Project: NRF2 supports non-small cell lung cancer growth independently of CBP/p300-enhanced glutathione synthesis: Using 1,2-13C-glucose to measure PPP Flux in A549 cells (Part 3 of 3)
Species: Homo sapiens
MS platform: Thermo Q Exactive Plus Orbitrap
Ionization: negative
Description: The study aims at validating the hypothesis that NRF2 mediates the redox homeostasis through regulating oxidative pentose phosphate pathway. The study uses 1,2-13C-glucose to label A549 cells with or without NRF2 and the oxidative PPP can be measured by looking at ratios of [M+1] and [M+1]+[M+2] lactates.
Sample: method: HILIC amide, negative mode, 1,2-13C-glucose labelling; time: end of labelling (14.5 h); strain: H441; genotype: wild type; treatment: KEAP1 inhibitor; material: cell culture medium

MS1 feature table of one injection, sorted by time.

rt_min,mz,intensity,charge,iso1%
7.25,155.063,1.1e5,-,-
7.26,96.968,8.9e5,-,-
7.26,243.033,7.9e4,-,-
7.26,173.031,7.4e4,-,-
7.26,134.046,6.4e5,-,-
7.26,169.876,8.5e4,-,-
7.27,125.899,1.7e5,-,-
7.27,217.011,1.6e5,-,-
7.28,99.924,1.1e5,-,-
7.29,154.938,1.2e5,-,-
7.30,142.019,2.7e5,-,-
7.30,61.019,1.5e5,-,-
7.30,172.884,7.1e4,-,-
7.31,116.933,3.9e5,-,-
7.31,116.923,8.4e4,-,-
7.31,172.949,7.8e4,-,-
7.31,169.123,7.0e4,-,-
7.32,99.924,1.3e5,-,-
7.33,267.233,7.1e4,-,-
7.33,76.969,1.3e5,-,-
7.34,116.923,9.7e4,-,-
7.34,142.019,2.7e5,-,-
7.34,125.899,1.9e5,-,-
7.34,116.968,9.5e4,-,-
7.35,172.061,7.1e4,-,-
7.35,114.935,8.8e5,-,-
7.35,155.063,1.1e5,-,-
7.35,173.031,7.6e4,-,-
7.36,383.066,9.2e4,-,-
7.38,125.899,1.8e5,-,-
7.39,116.933,4.4e5,-,-
7.39,125.899,1.7e5,-,-
7.39,169.876,1.2e5,-,-
7.40,136.990,5.4e5,-,-
7.40,154.938,1.1e5,-,-
7.40,172.884,7.3e4,-,-
7.40,116.933,3.9e5,-,-
7.40,60.019,2.3e5,-,-
7.43,117.927,1.3e6,-,-
7.43,116.923,8.1e4,-,-
